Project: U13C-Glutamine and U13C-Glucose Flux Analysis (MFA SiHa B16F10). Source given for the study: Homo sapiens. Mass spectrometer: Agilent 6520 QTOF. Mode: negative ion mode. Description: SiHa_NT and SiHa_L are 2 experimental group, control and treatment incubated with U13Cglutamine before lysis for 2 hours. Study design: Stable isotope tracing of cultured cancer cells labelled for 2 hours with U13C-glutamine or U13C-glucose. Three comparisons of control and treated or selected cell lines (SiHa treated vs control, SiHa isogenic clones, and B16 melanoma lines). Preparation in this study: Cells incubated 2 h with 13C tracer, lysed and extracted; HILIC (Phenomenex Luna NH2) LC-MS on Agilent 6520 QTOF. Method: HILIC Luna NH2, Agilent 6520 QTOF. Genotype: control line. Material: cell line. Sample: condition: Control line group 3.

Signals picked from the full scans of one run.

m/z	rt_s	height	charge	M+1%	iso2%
212.918	1543	1.5e3	-	-	-
452.823	1544	1.3e3	-	-	-
285.100	1544	1.1e3	-	-	-
233.044	1546	1.6e3	-	-	-
690.762	1546	1.2e3	-	-	-
308.081	1546	1.1e3	-	-	-
630.787	1547	1.3e3	-	-	-
492.800	1550	1.7e3	-	-	-
168.964	1550	1.3e3	-	-	-
716.759	1551	1.4e3	-	-	-
734.769	1553	2.2e3	-	-	-
330.899	1553	1.5e3	-	-	-
348.864	1553	1.2e3	-	-	-
698.756	1553	1.1e3	-	-	-
595.785	1554	2.5e3	-	-	-
350.861	1554	1.8e3	-	-	-
332.882	1554	1.8e3	-	-	-
276.927	1554	1.4e3	-	-	-
733.772	1556	1.1e3	-	-	-
350.910	1558	1.1e3	-	-	-
295.889	1559	1.5e3	-	-	-
593.778	1559	1.5e3	-	-	-
340.897	1559	1.1e3	-	-	-
596.811	1560	2.9e3	1	37	-
640.782	1560	1.7e3	-	-	-
379.908	1560	1.3e3	-	-	-
350.858	1561	1.7e3	-	-	-
195.031	1561	1.4e3	-	-	-
175.957	1561	1.4e3	-	-	-
195.937	1561	1.2e3	-	-	-
478.838	1562	1.9e3	-	-	-
436.969	1562	1.8e3	-	-	-
120.036	1562	1.1e3	-	-	-
674.781	1562	1.0e3	-	-	-
195.905	1563	1.6e3	-	-	-
348.860	1564	1.2e3	-	-	-
176.930	1565	2.4e3	-	-	-
285.047	1565	1.8e3	-	-	-
356.995	1565	1.6e3	1	28	-
212.915	1565	1.4e3	-	-	-
516.819	1565	1.3e3	-	-	-
345.012	1565	1.0e3	-	-	-
416.873	1566	3.7e3	-	-	-
319.889	1566	1.7e3	-	-	-
614.783	1566	1.5e3	-	-	-
735.769	1566	1.3e3	-	-	-
264.006	1566	1.2e3	-	-	-
654.748	1566	1.1e3	-	-	-
208.934	1566	1.1e3	-	-	-
260.920	1567	2.0e3	-	-	-
786.759	1567	1.2e3	-	-	-
340.893	1568	1.1e3	-	-	-
285.095	1568	1.1e3	-	-	-
177.038	1568	1.1e3	-	-	-
514.946	1568	1.0e3	-	-	-
233.046	1570	1.6e3	-	-	-
452.827	1570	1.1e3	-	-	-
314.881	1572	2.2e3	-	-	-
254.959	1572	1.8e3	-	-	-
295.891	1572	1.3e3	-	-	-
611.789	1572	1.0e3	-	-	-
559.810	1573	1.1e3	-	-	-
176.926	1574	2.5e3	-	-	-
436.973	1575	1.6e3	-	-	-
330.900	1575	1.5e3	-	-	-
195.911	1577	1.5e3	-	-	-
392.852	1577	1.2e3	-	-	-
373.864	1577	1.1e3	-	-	-
521.843	1577	1.1e3	-	-	-
212.912	1578	1.4e3	-	-	-
270.930	1579	1.3e3	-	-	-
276.927	1579	1.1e3	-	-	-
516.805	1580	1.5e3	-	-	-
176.977	1580	1.2e3	-	-	-
595.789	1581	2.6e3	-	-	-
637.785	1581	2.0e3	-	-	-
141.016	1581	1.2e3	-	-	-
348.865	1583	1.1e3	-	-	-
195.029	1584	1.2e3	-	-	-
657.792	1585	2.4e3	-	-	-
254.955	1585	1.4e3	-	-	-
177.036	1585	1.1e3	-	-	-
630.793	1586	1.7e3	-	-	-
212.917	1587	1.3e3	-	-	-
254.906	1588	2.8e3	-	-	-
551.812	1588	2.0e3	-	-	-
516.814	1588	1.5e3	-	-	-
137.937	1589	3.3e3	-	-	-
612.785	1589	3.1e3	1	54	-
314.878	1589	2.0e3	-	-	-
812.747	1589	1.3e3	-	-	-
655.793	1590	2.1e3	-	-	-
658.790	1590	2.0e3	-	-	-
233.044	1590	1.7e3	-	-	-
348.860	1590	1.1e3	-	-	-
374.853	1591	2.1e3	-	-	-
330.899	1591	1.1e3	-	-	-
726.784	1591	1.0e3	-	-	-
699.790	1591	1.0e3	-	-	-
374.858	1592	1.7e3	-	-	-
317.892	1592	1.6e3	-	-	-
264.008	1592	1.2e3	-	-	-
392.851	1592	1.2e3	-	-	-
733.769	1592	1.1e3	-	-	-
285.097	1593	1.1e3	-	-	-
554.816	1594	2.1e3	-	-	-
332.879	1594	1.8e3	-	-	-
683.790	1594	1.1e3	-	-	-
499.843	1595	2.7e3	-	-	-
672.752	1595	1.5e3	-	-	-
254.955	1595	1.4e3	-	-	-
838.744	1595	1.2e3	-	-	-
596.806	1596	2.7e3	-	-	-
436.969	1596	1.8e3	-	-	-
478.839	1596	1.6e3	-	-	-
276.930	1596	1.1e3	-	-	-
538.802	1596	1.1e3	-	-	-
348.858	1596	1.0e3	-	-	-
399.863	1597	3.3e3	-	-	-
708.774	1597	1.3e3	-	-	-
452.826	1597	1.2e3	-	-	-
260.919	1599	2.1e3	-	-	-
208.072	1599	1.6e3	-	-	-
452.821	1599	1.3e3	-	-	-
417.870	1599	1.1e3	-	-	-
516.808	1600	1.7e3	-	-	-
275.107	1600	1.5e3	-	-	-
700.795	1601	1.7e3	-	-	-
492.803	1601	1.7e3	1	30	-
340.893	1601	1.2e3	-	-	-
537.806	1602	2.1e3	-	-	-
195.031	1602	1.3e3	-	-	-
177.039	1602	1.3e3	-	-	-
657.795	1603	2.1e3	-	-	-
296.884	1603	1.2e3	-	-	-
320.887	1603	1.1e3	-	-	-
459.830	1604	1.5e3	-	-	-
674.788	1604	1.1e3	-	-	-
348.861	1604	1.0e3	-	-	-
285.094	1605	1.2e3	-	-	-
270.931	1606	1.2e3	-	-	-
449.293	1606	1.2e3	-	-	-
307.079	1608	1.2e3	-	-	-
340.895	1608	1.1e3	-	-	-
295.889	1609	1.8e3	-	-	-
254.959	1609	1.2e3	-	-	-
196.905	1610	3.4e3	1	20	-
550.768	1610	2.2e3	-	-	-
195.907	1610	1.8e3	-	-	-
434.971	1610	1.3e3	-	-	-
193.058	1610	1.1e3	-	-	-
195.035	1610	1.1e3	-	-	-
374.856	1612	1.5e3	-	-	-
432.832	1613	2.2e3	-	-	-
332.881	1613	1.1e3	-	-	-
431.834	1614	2.4e3	-	-	-
253.020	1614	2.2e3	-	-	-
373.865	1619	1.1e3	-	-	-
150.939	1619	1.1e3	-	-	-
272.884	1620	1.7e3	-	-	-
715.382	1620	1.5e3	-	-	-
192.068	1620	1.2e3	-	-	-
390.966	1621	1.2e3	-	-	-
434.280	1621	1.1e3	-	-	-
235.921	1621	1.0e3	-	-	-
312.986	1622	3.1e3	1	27	-
473.289	1623	1.9e3	-	-	-
261.129	1623	1.5e3	-	-	-
880.023	1624	3.5e3	-	-	-
691.972	1624	2.4e3	-	-	-
268.156	1624	1.7e3	-	-	-
345.014	1625	1.4e3	-	-	-
635.358	1626	1.1e3	-	-	-
737.373	1627	1.1e3	-	-	-
449.289	1628	2.9e3	-	-	-
285.047	1628	2.7e3	-	-	-
643.363	1628	1.8e3	-	-	-
448.263	1628	1.3e3	-	-	-
669.371	1628	1.1e3	-	-	-
416.269	1629	3.3e3	1	35	-
293.176	1629	2.0e3	-	-	-
192.070	1629	1.8e3	-	-	-
390.251	1629	1.7e3	-	-	-
476.306	1630	1.2e3	-	-	-
426.998	1630	1.1e3	-	-	-
713.382	1630	1.0e3	-	-	-
607.379	1631	2.2e3	-	-	-
330.994	1631	1.9e3	-	-	-
463.274	1631	1.4e3	-	-	-
491.297	1632	1.1e3	-	-	-
313.238	1632	1.1e3	-	-	-
212.914	1632	1.1e3	-	-	-
735.379	1632	1.1e3	-	-	-
475.302	1633	2.5e3	-	-	-
311.902	1633	2.3e3	-	-	-
501.665	1633	1.9e3	-	-	-
427.003	1634	1.8e3	-	-	-
408.991	1634	1.4e3	-	-	-
519.324	1634	1.4e3	-	-	-
448.268	1634	1.4e3	-	-	-
500.658	1634	1.3e3	-	-	-
417.273	1634	1.0e3	-	-	-
213.079	1635	2.8e3	-	-	-
447.275	1635	2.7e3	-	-	-
617.353	1635	1.7e3	-	-	-
657.342	1635	1.1e3	-	-	-
150.935	1635	1.1e3	-	-	-
236.177	1636	3.2e3	-	-	-
349.075	1636	2.1e3	-	-	-
199.171	1636	1.9e3	-	-	-
304.170	1636	1.5e3	-	-	-
347.212	1636	1.2e3	-	-	-
423.271	1636	1.2e3	-	-	-
450.288	1636	1.2e3	-	-	-
591.337	1636	1.1e3	-	-	-
444.972	1636	1.0e3	-	-	-
253.021	1637	2.8e3	-	-	-
461.290	1637	2.5e3	-	-	-
315.254	1637	2.5e3	-	-	-
699.387	1637	2.0e3	-	-	-
609.351	1637	1.5e3	-	-	-
463.278	1637	1.4e3	-	-	-
701.384	1637	1.3e3	1	55	-
423.274	1637	1.1e3	-	-	-
493.315	1637	1.1e3	-	-	-
459.308	1638	2.5e3	-	-	-
325.031	1638	2.2e3	-	-	-
434.291	1638	1.3e3	-	-	-
645.357	1638	1.3e3	-	-	-
476.301	1638	1.2e3	-	-	-
659.357	1638	1.1e3	-	-	-
349.024	1639	2.3e3	-	-	-
432.263	1639	2.1e3	-	-	-
435.277	1639	1.5e3	-	-	-
495.294	1639	1.1e3	-	-	-
273.101	1640	3.4e3	-	-	-
271.228	1640	2.2e3	-	-	-
420.240	1640	1.2e3	-	-	-
157.123	1640	1.2e3	-	-	-
502.175	1641	1.1e3	-	-	-
514.673	1642	2.8e3	2	47	-
406.246	1642	1.4e3	-	-	-
177.043	1642	1.3e3	-	-	-
380.977	1642	1.2e3	-	-	-
483.302	1642	1.2e3	-	-	-
477.295	1642	1.1e3	-	-	-
735.368	1642	1.0e3	-	-	-
404.233	1643	1.5e3	-	-	-
297.155	1643	1.4e3	-	-	-
195.029	1643	1.4e3	-	-	-
619.344	1643	1.1e3	-	-	-
350.103	1643	1.1e3	-	-	-
517.092	1644	2.2e3	1	32	-
581.365	1644	1.4e3	-	-	-
235.111	1644	1.2e3	-	-	-
467.147	1644	1.1e3	-	-	-
279.163	1645	1.9e3	-	-	-
297.153	1645	1.5e3	-	-	-
494.968	1645	1.4e3	-	-	-
150.938	1645	1.3e3	-	-	-
239.061	1645	1.2e3	-	-	-
241.218	1646	1.5e3	-	-	-
430.973	1646	1.2e3	-	-	-
462.284	1646	1.1e3	-	-	-
659.361	1646	1.1e3	-	-	-
346.121	1647	1.9e3	-	-	-
176.928	1647	1.5e3	-	-	-
465.284	1647	1.2e3	-	-	-
460.302	1647	1.2e3	-	-	-
673.377	1648	1.0e3	-	-	-
361.190	1649	1.6e3	-	-	-
217.102	1649	1.2e3	-	-	-
281.248	1650	1.2e3	-	-	-
334.143	1650	1.1e3	-	-	-
233.049	1652	1.6e3	-	-	-
347.100	1653	1.3e3	-	-	-
196.906	1654	2.0e3	-	-	-
284.268	1655	1.2e3	-	-	-
414.863	1655	1.1e3	-	-	-
235.111	1657	1.3e3	-	-	-
361.189	1658	1.5e3	-	-	-
196.994	1658	1.4e3	-	-	-
176.983	1658	1.0e3	-	-	-
268.156	1659	1.2e3	-	-	-
195.034	1660	1.3e3	-	-	-
354.854	1660	1.1e3	-	-	-
347.209	1660	1.1e3	-	-	-
114.927	1661	1.0e3	-	-	-
361.120	1662	1.0e3	-	-	-
545.101	1663	2.3e3	-	-	-
275.107	1664	1.8e3	-	-	-
546.113	1664	1.2e3	-	-	-
390.253	1664	1.1e3	-	-	-
174.059	1665	2.9e3	-	-	-
146.028	1666	2.1e3	-	-	-
603.067	1666	1.6e3	-	-	-
176.929	1666	1.3e3	-	-	-
196.996	1666	1.1e3	-	-	-
445.136	1667	1.9e3	-	-	-
177.042	1667	1.7e3	-	-	-
61.990	1667	1.1e3	-	-	-
223.031	1668	1.1e3	-	-	-
311.114	1669	1.9e3	-	-	-
268.154	1669	1.1e3	-	-	-
248.974	1670	3.8e3	-	-	-
468.161	1671	2.2e3	-	-	-
233.045	1671	1.7e3	-	-	-
427.139	1672	2.7e3	1	36	-
195.031	1672	1.4e3	-	-	-
255.233	1673	2.3e3	-	-	-
459.302	1673	1.1e3	-	-	-
463.275	1675	1.3e3	-	-	-
177.039	1676	1.8e3	-	-	-
436.970	1682	2.0e3	1	23	-
517.124	1682	1.7e3	-	-	-
440.873	1682	1.1e3	-	-	-
235.114	1682	1.0e3	-	-	-
439.113	1684	2.7e3	-	-	-
205.160	1684	1.3e3	-	-	-
249.022	1685	1.3e3	-	-	-
168.964	1685	1.1e3	-	-	-
433.137	1686	1.4e3	-	-	-
539.144	1687	1.5e3	-	-	-
261.127	1687	1.3e3	-	-	-
490.800	1687	1.3e3	1	49	-
318.887	1687	1.2e3	-	-	-
353.857	1687	1.1e3	-	-	-
330.990	1688	1.3e3	-	-	-
475.301	1688	1.2e3	-	-	-
372.867	1688	1.2e3	-	-	-
364.889	1689	2.0e3	-	-	-
318.149	1689	1.4e3	-	-	-
480.178	1690	3.1e3	-	-	-
285.047	1692	2.1e3	-	-	-
270.880	1692	2.1e3	-	-	-
235.111	1692	1.2e3	-	-	-
515.151	1693	2.7e3	-	-	-
481.175	1693	1.8e3	-	-	-
193.056	1693	1.5e3	-	-	-
264.008	1693	1.5e3	-	-	-
443.132	1693	1.3e3	-	-	-
150.938	1693	1.2e3	-	-	-
287.911	1694	1.4e3	-	-	-
196.994	1694	1.3e3	-	-	-
366.887	1694	1.1e3	-	-	-
177.041	1695	2.0e3	-	-	-
461.287	1695	1.5e3	-	-	-
249.031	1695	1.3e3	-	-	-
475.841	1696	2.5e3	-	-	-
193.053	1696	1.6e3	-	-	-
261.128	1696	1.2e3	-	-	-
265.005	1697	1.2e3	-	-	-
318.891	1697	1.1e3	-	-	-
816.575	1699	3.1e3	-	-	-
473.846	1699	1.5e3	-	-	-
843.592	1700	1.3e3	-	-	-
94.982	1701	1.1e3	-	-	-
447.263	1702	1.3e3	-	-	-
449.283	1702	1.1e3	1	45	-
534.808	1703	2.8e3	-	-	-
192.902	1703	1.7e3	-	-	-
469.210	1703	1.1e3	-	-	-
842.591	1704	2.2e3	-	-	-
247.045	1704	1.9e3	-	-	-
517.092	1704	1.6e3	-	-	-
288.909	1705	3.2e3	-	-	-
817.577	1705	1.8e3	-	-	-
150.936	1705	1.2e3	-	-	-
602.241	1705	1.1e3	-	-	-
398.863	1706	2.1e3	1	28	-
410.246	1706	1.7e3	-	-	-
535.808	1706	1.4e3	-	-	-
177.041	1707	1.6e3	-	-	-
789.547	1707	1.2e3	1	60	-
476.840	1709	1.8e3	-	-	-
195.034	1709	1.6e3	-	-	-
397.865	1710	2.8e3	-	-	-
311.901	1711	1.7e3	-	-	-
354.856	1711	1.4e3	-	-	-
196.909	1711	1.2e3	-	-	-
414.872	1712	2.3e3	-	-	-
407.261	1712	1.1e3	-	-	-
268.153	1712	1.1e3	-	-	-
271.099	1713	3.5e3	-	-	-
432.256	1713	1.3e3	-	-	-
830.596	1713	1.1e3	-	-	-
554.197	1714	1.1e3	-	-	-
264.007	1715	1.5e3	-	-	-
445.224	1715	1.3e3	-	-	-
254.905	1715	1.1e3	-	-	-
553.195	1716	1.8e3	-	-	-
448.263	1716	1.1e3	-	-	-
367.243	1717	3.4e3	-	-	-
836.536	1717	1.3e3	-	-	-
393.290	1718	2.3e3	-	-	-
395.868	1718	2.2e3	-	-	-
456.832	1718	2.1e3	-	-	-
255.233	1718	2.1e3	-	-	-
177.038	1718	1.7e3	-	-	-
700.525	1718	1.4e3	-	-	-
